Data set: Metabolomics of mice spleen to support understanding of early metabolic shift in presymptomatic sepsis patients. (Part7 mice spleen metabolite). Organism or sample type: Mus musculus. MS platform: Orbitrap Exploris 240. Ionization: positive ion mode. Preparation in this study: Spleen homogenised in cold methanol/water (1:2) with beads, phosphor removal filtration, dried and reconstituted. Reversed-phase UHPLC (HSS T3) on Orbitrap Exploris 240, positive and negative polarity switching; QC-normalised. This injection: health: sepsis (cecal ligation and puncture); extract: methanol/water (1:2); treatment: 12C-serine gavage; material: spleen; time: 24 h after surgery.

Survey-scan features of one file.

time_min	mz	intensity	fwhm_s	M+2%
4.74	394.106	3.2e5	3	-
4.74	829.538	3.2e5	3	-
4.74	693.455	3.1e5	3	-
4.74	669.528	3.1e5	3	-
4.74	581.279	3.1e5	4	-
4.74	588.638	2.9e5	5	-
4.75	86.096	1.4e6	3	-
4.75	343.209	1.1e6	3	-
4.75	642.333	5.5e5	4	-
4.75	516.946	4.9e5	3	-
4.75	370.209	4.6e5	2	-
4.75	255.132	3.5e5	3	-
4.77	424.217	5.7e5	3	-
4.77	250.159	2.9e5	3	-
4.78	218.139	1.3e6	4	-
4.78	219.712	6.9e5	3	-
4.78	487.250	5.5e5	3	-
4.78	208.653	3.7e5	3	-
4.79	303.145	2.3e6	3	-
4.79	286.187	1.1e6	3	-
4.79	253.067	6.5e5	3	-
4.79	166.072	3.6e5	2	-
4.80	363.212	1.6e6	2	-
4.80	473.272	1.0e6	3	-
4.80	238.124	1.0e6	3	-
4.80	475.241	5.4e5	3	-
4.80	127.050	4.5e5	3	-
4.80	359.240	3.9e5	3	-
4.80	323.064	3.8e5	3	-
4.81	242.114	2.6e6	3	-
4.81	398.204	2.6e6	3	-
4.81	488.265	1.4e6	3	-
4.81	485.326	8.0e5	3	-
4.81	319.866	6.8e5	3	-
4.81	344.721	6.5e5	3	-
4.81	339.059	5.9e5	3	-
4.81	264.095	5.2e5	3	-
4.81	359.723	4.9e5	3	-
4.81	323.887	2.8e5	3	-
4.82	288.203	2.0e6	3	-
4.82	290.135	1.7e6	3	-
4.82	407.207	5.9e5	3	-
4.82	229.155	5.1e5	3	-
4.82	655.385	4.4e5	3	-
4.82	414.905	4.1e5	3	-
4.82	627.145	3.9e5	3	-
4.82	375.224	3.7e5	3	-
4.82	281.640	3.6e5	3	-
4.82	655.587	3.5e5	3	-
4.82	272.124	3.1e5	3	-
4.82	363.698	3.0e5	3	-
4.83	258.145	6.4e5	3	-
4.83	315.194	5.0e5	3	-
4.83	662.661	5.0e5	3	-
4.83	444.994	3.7e5	3	-
4.83	530.330	3.6e5	3	-
4.83	662.410	3.1e5	3	-
4.83	444.742	3.1e5	3	-
4.83	246.145	3.0e5	4	-
4.83	530.531	2.9e5	3	-
4.83	530.130	2.9e5	3	-
4.84	384.188	2.1e6	3	-
4.84	487.293	3.7e5	2	-
4.84	276.169	3.4e5	2	-
4.85	311.124	1.3e6	3	-
4.85	301.205	1.3e6	3	-
4.85	318.177	1.2e6	2	-
4.85	416.262	1.0e6	3	9
4.85	279.101	6.1e5	5	-
4.85	261.090	5.9e5	5	-
4.85	315.646	4.8e5	3	-
4.85	237.163	3.3e5	3	-
4.85	294.197	3.1e5	3	-
4.86	222.656	9.2e5	3	-
4.86	359.265	8.1e5	3	-
4.86	104.071	5.0e5	4	-
4.86	317.159	4.8e5	3	-
4.88	306.166	1.9e6	3	-
4.88	445.733	1.0e6	3	-
4.88	345.213	9.3e5	3	-
4.88	477.249	8.3e5	3	-
4.88	375.235	7.9e5	3	-
4.88	252.159	7.2e5	7	-
4.88	732.379	6.2e5	3	-
4.88	260.160	5.6e5	3	-
4.88	517.160	5.3e5	3	-
4.88	187.108	4.6e5	3	-
4.88	604.895	3.7e5	3	-
4.88	227.100	3.6e5	3	-
4.88	74.060	3.5e5	19	-
4.88	288.156	2.9e5	3	-
4.89	424.207	8.3e5	3	-
4.89	335.188	4.7e5	3	-
4.89	440.225	4.7e5	3	-
4.89	400.256	3.4e5	3	-
4.89	317.182	3.2e5	3	-
4.89	573.982	3.2e5	3	-
4.90	495.273	1.1e6	3	-
4.90	603.262	9.2e5	3	-
4.90	331.198	6.5e5	3	-
4.91	384.711	1.5e6	3	-
4.91	244.129	1.4e6	5	-
4.91	349.185	1.1e6	3	-
4.91	293.711	4.4e5	2	-
4.91	304.187	3.9e5	3	-
4.91	336.729	3.8e5	3	-
4.91	266.111	2.9e5	4	-
4.92	359.240	2.0e6	3	-
4.92	259.161	1.3e6	3	-
4.92	802.455	1.3e6	3	-
4.92	401.731	1.3e6	3	-
4.92	401.982	1.1e6	3	-
4.92	476.278	7.4e5	6	-
4.92	237.090	5.0e5	3	-
4.92	639.357	4.8e5	3	-
4.92	415.197	3.9e5	4	-
4.93	234.650	1.8e6	3	-
4.93	317.218	1.7e6	3	-
4.93	468.293	1.1e6	3	-
4.93	154.050	1.1e6	3	-
4.93	545.297	9.0e5	3	-
4.93	251.064	7.0e5	3	-
4.93	113.035	6.7e5	3	-
4.93	733.442	6.3e5	3	-
4.93	733.275	5.4e5	3	-
4.93	767.465	4.0e5	3	-
4.93	613.971	3.9e5	5	-
4.93	767.211	3.5e5	3	-
4.93	733.609	3.4e5	3	-
4.93	248.666	3.2e5	3	-
4.93	175.048	3.2e5	3	-
4.93	272.682	3.0e5	3	-
4.93	613.770	3.0e5	4	-
4.94	206.139	2.1e6	3	-
4.94	197.626	1.7e6	3	-
4.94	604.318	1.2e6	3	-
4.94	283.158	1.0e6	3	-
4.94	640.414	9.8e5	3	-
4.94	318.631	9.2e5	3	-
4.94	356.745	8.3e5	3	-
4.94	427.279	7.2e5	3	-
4.94	316.234	6.6e5	3	-
4.94	614.172	5.7e5	3	-
4.94	614.372	4.1e5	3	-
4.94	302.244	4.1e5	3	-
4.94	129.102	3.8e5	3	-
4.94	168.065	3.5e5	3	-
4.94	278.125	3.3e5	3	-
4.94	406.699	3.3e5	3	-
4.95	260.635	1.3e6	3	-
4.95	432.220	8.9e5	3	-
4.95	621.173	8.1e5	4	-
4.95	518.282	7.4e5	3	-
4.95	520.263	6.4e5	3	-
4.95	459.291	6.2e5	3	-
4.95	776.464	5.1e5	3	-
4.95	620.972	5.0e5	3	-
4.95	775.964	3.3e5	3	-
4.95	361.172	3.2e5	3	-
4.95	398.203	3.0e5	3	-
4.96	422.240	1.1e6	3	-
4.96	274.140	9.4e5	4	-
4.96	621.373	6.0e5	4	-
4.96	776.214	4.8e5	4	-
4.96	621.574	3.7e5	3	-
4.96	301.150	3.4e5	3	-
4.98	176.092	2.3e6	3	-
4.98	725.946	1.6e6	3	-
4.98	384.704	1.2e6	3	-
4.98	483.265	1.2e6	3	-
4.98	482.236	8.3e5	3	-
4.98	724.395	7.1e5	2	-
4.98	231.134	6.4e5	3	-
4.98	144.066	6.4e5	3	-
4.98	418.209	3.6e5	3	-
4.98	301.133	3.5e5	3	-
4.98	116.071	3.4e5	4	-
4.98	229.663	3.0e5	3	-
4.99	480.293	1.4e6	3	-
4.99	359.240	7.8e5	3	-
4.99	852.961	6.4e5	3	-
4.99	368.229	6.0e5	3	-
4.99	357.225	6.0e5	3	-
4.99	486.286	5.0e5	3	-
4.99	427.232	3.6e5	3	-
4.99	253.067	3.0e5	3	-
5.00	397.220	1.5e6	2	-
5.00	291.119	1.3e6	2	-
5.00	260.161	9.5e5	3	-
5.00	136.076	8.5e5	3	-
5.00	273.108	8.3e5	2	-
5.00	225.121	5.6e5	2	-
5.00	315.166	5.1e5	5	-
5.00	417.246	4.3e5	3	-
5.00	248.653	4.3e5	3	-
5.01	263.124	2.5e6	3	-
5.01	222.112	8.5e5	11	-
5.01	126.066	8.2e5	3	-
5.01	529.652	6.7e5	3	-
5.01	733.101	6.1e5	3	-
5.01	389.251	5.7e5	3	-
5.01	733.268	5.6e5	3	-
5.01	320.182	4.9e5	3	-
5.01	336.096	4.6e5	3	-
5.01	402.246	4.3e5	4	-
5.01	628.663	4.1e5	7	-
5.01	338.182	4.1e5	3	-
5.01	529.484	3.6e5	4	-
5.01	879.721	3.5e5	3	-
5.02	247.111	2.6e6	3	-
5.02	635.380	2.1e6	3	-
5.02	635.581	1.8e6	4	-
5.02	157.097	1.7e6	3	-
5.02	793.973	1.7e6	4	-
5.02	635.180	1.5e6	3	-
5.02	635.781	1.3e6	3	-
5.02	793.723	8.7e5	3	-
5.02	638.183	5.7e5	3	-
5.02	147.076	5.5e5	3	-
5.02	340.198	5.3e5	3	-
5.02	635.982	5.0e5	4	-
5.02	70.065	4.7e5	4	-
5.02	284.101	4.6e5	3	-
5.02	638.384	3.8e5	3	-
5.02	628.516	3.4e5	3	-
5.03	326.182	2.2e6	3	-
5.03	441.209	1.5e6	3	-
5.03	436.271	1.1e6	2	-
5.03	359.265	7.1e5	3	-
5.03	317.218	3.6e5	3	-
5.04	514.226	1.3e6	2	-
5.04	347.229	9.8e5	3	-
5.04	359.240	9.0e5	3	-
5.04	437.251	4.2e5	3	-
5.04	383.204	3.1e5	3	-
5.05	262.165	2.0e6	3	-
5.05	529.225	1.3e6	3	-
5.05	153.066	1.1e6	3	-
5.05	187.108	8.1e5	3	-
5.05	370.209	6.9e5	3	-
5.05	659.378	6.7e5	3	-
5.05	369.013	5.2e5	3	-
5.05	138.043	4.6e5	3	-
5.05	745.454	3.8e5	3	-
5.05	398.203	3.8e5	3	-
5.05	745.704	3.7e5	3	-
5.05	596.765	3.6e5	3	-
5.06	258.145	1.3e6	4	-
5.06	412.248	1.3e6	3	-
5.06	307.044	1.1e6	4	-
5.06	540.848	1.1e6	3	-
5.06	310.176	9.5e5	8	-
5.06	638.410	7.2e5	2	-
5.06	416.287	5.3e5	2	-
5.06	418.266	3.2e5	3	-
5.06	323.133	3.0e5	4	-
5.06	402.307	2.9e5	2	-
5.07	217.118	1.4e6	3	-
5.07	587.351	8.4e5	3	-
5.07	437.267	6.1e5	3	-
5.07	417.246	5.7e5	5	-
5.07	544.382	5.3e5	4	-
5.07	492.334	4.6e5	3	-
5.07	359.193	4.3e5	3	-
5.07	391.903	3.3e5	3	-
5.07	604.167	3.2e5	4	-
5.07	301.151	3.1e5	4	-
5.09	201.123	2.4e6	3	-
5.09	345.225	1.7e6	3	-
5.09	274.176	1.6e6	4	-
5.09	307.122	6.4e5	3	-
5.09	272.694	6.4e5	3	-
5.09	391.719	6.0e5	2	-
5.09	199.144	4.7e5	4	-
5.09	603.766	4.5e5	3	-
5.09	754.456	4.2e5	4	-
5.09	603.967	3.9e5	4	-
5.09	603.566	2.9e5	4	-
5.10	314.091	1.9e6	3	-
5.10	437.772	1.5e6	3	-
5.10	402.271	1.4e6	3	-
5.10	630.998	8.9e5	3	-
5.10	223.118	8.6e5	15	-
5.10	333.156	7.6e5	3	-
5.10	627.175	6.2e5	3	-
5.10	292.184	4.7e5	3	-
5.10	239.648	4.1e5	3	-
5.10	245.100	3.8e5	15	-
5.11	269.113	1.4e6	3	-
5.11	359.265	1.1e6	3	-
5.11	303.166	6.6e5	3	-
5.11	529.273	6.2e5	3	-
5.11	446.237	4.2e5	3	-
5.11	374.240	4.2e5	3	-
5.11	454.242	4.1e5	3	-
5.11	358.172	3.4e5	3	-
5.12	306.081	1.8e6	3	-
5.12	488.235	1.2e6	3	-
5.12	326.182	1.1e6	3	-
5.12	331.234	1.0e6	3	-
5.12	418.230	7.8e5	3	-
5.12	276.138	4.4e5	3	-
5.12	494.298	4.2e5	3	-
5.12	322.055	3.7e5	3	-
5.12	596.267	3.5e5	3	-
5.12	599.971	2.9e5	3	-
5.12	399.259	2.8e5	3	-
5.13	361.245	2.2e6	3	-
5.13	332.182	2.2e6	3	-
5.13	225.121	1.1e6	3	-
5.13	271.075	7.9e5	4	-
5.13	546.806	6.3e5	4	-
5.13	556.236	5.3e5	3	-
5.13	401.214	4.8e5	3	-
5.13	471.220	3.8e5	3	-
5.13	618.576	3.6e5	4	-
5.13	442.277	3.0e5	3	-
5.14	484.954	1.7e6	3	-
5.14	772.466	1.2e6	3	-
5.14	617.974	1.2e6	4	-
5.14	772.215	1.1e6	4	-
5.14	618.174	1.0e6	4	-
5.14	732.954	8.6e5	3	-
5.14	617.773	8.3e5	4	-
5.14	618.375	7.4e5	3	-
5.14	207.080	6.8e5	3	-
5.14	771.965	6.5e5	3	-
5.14	726.927	5.4e5	3	-
5.14	340.719	4.8e5	3	-
5.14	342.166	4.8e5	3	-
5.14	601.828	3.6e5	3	-
5.14	440.262	3.0e5	3	-
5.15	387.271	2.1e6	3	-
5.15	488.972	2.0e6	3	-
5.15	89.060	1.0e6	3	-
5.15	268.127	9.5e5	3	-
5.15	239.103	9.3e5	3	-
5.15	444.779	7.7e5	3	-
5.15	147.076	5.8e5	3	-
5.15	507.979	5.5e5	3	-
5.15	429.247	4.4e5	5	-
5.15	388.255	4.1e5	3	-
5.15	229.118	4.1e5	3	-
5.15	302.111	4.0e5	3	-
5.15	173.078	3.6e5	3	-
5.15	286.176	3.2e5	5	-
5.15	528.799	3.1e5	3	-
5.16	241.118	1.4e6	3	-
5.16	258.145	1.1e6	3	-
5.16	296.124	1.1e6	3	-
5.16	240.134	1.0e6	3	-
5.16	258.174	5.8e5	3	-
5.16	245.113	5.1e5	2	-
5.16	261.144	5.0e5	3	-
5.16	368.229	3.0e5	3	-
5.17	259.129	9.8e5	3	-
5.17	381.213	4.3e5	4	-
5.17	451.925	3.5e5	3	-
5.17	455.225	3.4e5	3	-
5.19	550.223	2.5e6	2	-
5.19	187.108	1.9e6	3	-
5.19	551.304	1.4e6	2	-
5.19	90.055	1.2e6	3	-
5.19	666.386	7.3e5	3	-
5.19	114.055	6.3e5	3	-
5.19	159.028	5.1e5	4	-
5.19	619.354	5.1e5	3	-
5.19	138.043	4.6e5	3	-
5.19	177.087	4.6e5	5	-
5.19	444.593	4.5e5	3	-
5.19	203.103	4.4e5	3	-
5.19	314.111	4.0e5	3	-
5.19	403.231	3.2e5	5	-
5.19	345.225	3.1e5	3	-
5.20	467.225	1.7e6	3	-
5.20	253.118	1.7e6	3	-
5.20	291.049	1.1e6	4	8
5.20	567.101	5.6e5	3	-
5.20	537.278	4.8e5	3	-
5.20	604.349	4.7e5	2	-
5.20	243.183	3.5e5	3	-
5.20	345.213	3.3e5	3	-
5.20	233.113	3.0e5	2	-
5.20	569.099	2.8e5	3	-
5.20	215.103	2.8e5	5	-
5.21	573.648	1.3e6	3	-
5.21	302.195	1.2e6	3	-
5.21	603.383	7.0e5	3	-
5.21	99.044	3.2e5	3	-
5.22	362.086	8.7e5	3	-
5.22	262.645	6.7e5	3	-
5.22	524.283	5.8e5	3	-
5.22	359.240	5.1e5	3	-
5.22	328.696	4.9e5	3	-
5.23	310.140	1.8e6	3	-
5.23	527.980	1.3e6	3	-
5.23	441.209	1.1e6	2	-
5.23	208.133	9.4e5	5	-
5.23	555.252	3.4e5	3	-
5.23	791.968	3.3e5	3	-
